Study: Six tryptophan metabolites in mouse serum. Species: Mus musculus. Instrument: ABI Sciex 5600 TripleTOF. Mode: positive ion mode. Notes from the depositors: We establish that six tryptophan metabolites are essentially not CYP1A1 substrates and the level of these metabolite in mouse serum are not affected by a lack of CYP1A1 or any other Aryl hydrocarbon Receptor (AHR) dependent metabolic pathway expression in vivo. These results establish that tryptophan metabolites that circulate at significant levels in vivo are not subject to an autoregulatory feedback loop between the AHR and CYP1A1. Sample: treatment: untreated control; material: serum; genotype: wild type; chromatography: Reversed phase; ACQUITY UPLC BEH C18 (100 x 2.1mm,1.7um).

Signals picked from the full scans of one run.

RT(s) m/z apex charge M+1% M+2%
865 508.3310 6.1e3 - - -
865 650.4061 3.7e3 - - -
865 534.3554 2.9e3 - - -
865 637.3927 2.8e3 - - -
865 591.2642 2.6e3 - - -
867 596.3714 1.4e4 - - -
867 267.6473 8.9e3 - - -
867 257.2488 3.9e3 - - -
870 395.2208 1.9e4 1 16 44
870 586.3100 6.1e3 - - -
870 354.1934 4.1e3 - - -
870 538.3045 3.6e3 - - -
870 369.1975 2.5e3 - - -
870 239.2379 2.3e3 - - -
872 546.3519 4.8e4 1 27 -
872 568.3370 1.2e4 - - -
872 580.3605 4.6e3 - - -
872 594.3775 4.1e3 1 42 -
872 612.3261 3.4e3 - - -
874 502.2914 5.7e3 - - -
877 522.3550 4.2e6 1 28 5
877 544.3382 2.4e5 1 31 -
877 480.3086 8.5e4 1 30 -
877 550.3157 3.6e4 2 62 -
877 541.3295 2.5e4 1 18 6
877 520.7000 2.3e4 1 36 -
877 289.6416 1.7e4 2 49 -
877 540.3667 1.3e4 - - -
877 812.4927 1.1e4 - - -
877 533.3403 9.2e3 1 54 -
877 549.3141 9.0e3 2 58 -
877 290.6398 7.3e3 2 39 -
877 272.6660 5.0e3 2 57 -
877 288.6413 4.8e3 - - -
877 571.3507 3.4e3 - - -
877 810.4959 3.1e3 - - -
879 625.4554 3.2e4 - - -
879 802.5049 1.8e4 1 19 -
879 280.6556 1.5e4 2 38 -
879 551.8155 1.3e4 - - -
879 794.5197 7.5e3 - - -
879 560.3128 5.7e3 - - -
879 554.3452 5.6e3 - - -
879 538.3506 5.5e3 - - -
879 805.0123 4.2e3 2 78 -
879 624.2790 3.6e3 - - -
879 617.2788 3.1e3 - - -
879 635.2872 2.3e3 - - -
879 288.1425 2.3e3 - - -
882 572.3717 2.2e4 - - -
882 548.3719 1.4e4 - - -
882 549.3747 8.8e3 - - -
882 520.3386 5.1e3 - - -
882 644.2597 3.4e3 - - -
882 566.4221 3.2e3 - - -
882 606.3074 3.1e3 - - -
884 482.3600 1.7e5 1 29 -
884 504.3438 3.3e4 1 32 -
884 676.4173 2.8e3 1 60 -
884 526.2978 2.3e3 - - -
886 606.3797 2.0e3 - - -
891 717.5552 3.6e3 1 44 -
893 333.2791 4.4e3 1 28 -
893 346.2717 2.7e3 - - -
896 548.3711 1.8e5 1 29 5
896 506.3247 1.1e4 1 35 -
896 464.3133 3.0e3 - - -
898 570.3536 3.5e4 1 34 -
898 620.3879 2.1e3 - - -
901 510.3556 4.3e5 1 27 5
901 532.3370 8.5e4 1 29 6
901 508.3763 6.7e4 1 33 -
901 530.3589 1.4e4 1 34 -
901 468.3085 6.9e3 1 32 -
901 598.3868 5.9e3 1 47 -
901 274.6545 5.6e3 2 27 -
901 284.2947 4.3e3 1 25 -
901 283.6424 3.8e3 - - -
901 594.3794 2.7e3 - - -
901 304.1536 2.5e3 - - -
901 612.2810 2.3e3 - - -
901 282.6490 2.3e3 - - -
903 590.3818 6.4e4 1 35 8
903 612.3635 1.7e4 - - -
905 391.2859 2.3e3 1 20 -
910 390.2988 2.9e3 - - -
910 527.3050 2.5e3 - - -
920 536.3712 2.7e4 1 30 -
920 570.2819 3.5e3 1 32 -
922 283.2638 1.1e5 1 18 -
922 265.2531 4.4e4 1 22 -
922 608.4658 1.6e4 1 37 10
922 380.2105 1.5e4 1 27 51
922 675.5442 1.4e4 1 43 8
922 558.3535 1.0e4 1 38 -
922 697.5254 7.6e3 1 57 15
922 247.2425 7.5e3 1 15 -
922 630.4470 7.2e3 1 39 12
922 353.2692 6.8e3 - - -
922 277.2166 6.4e3 - - -
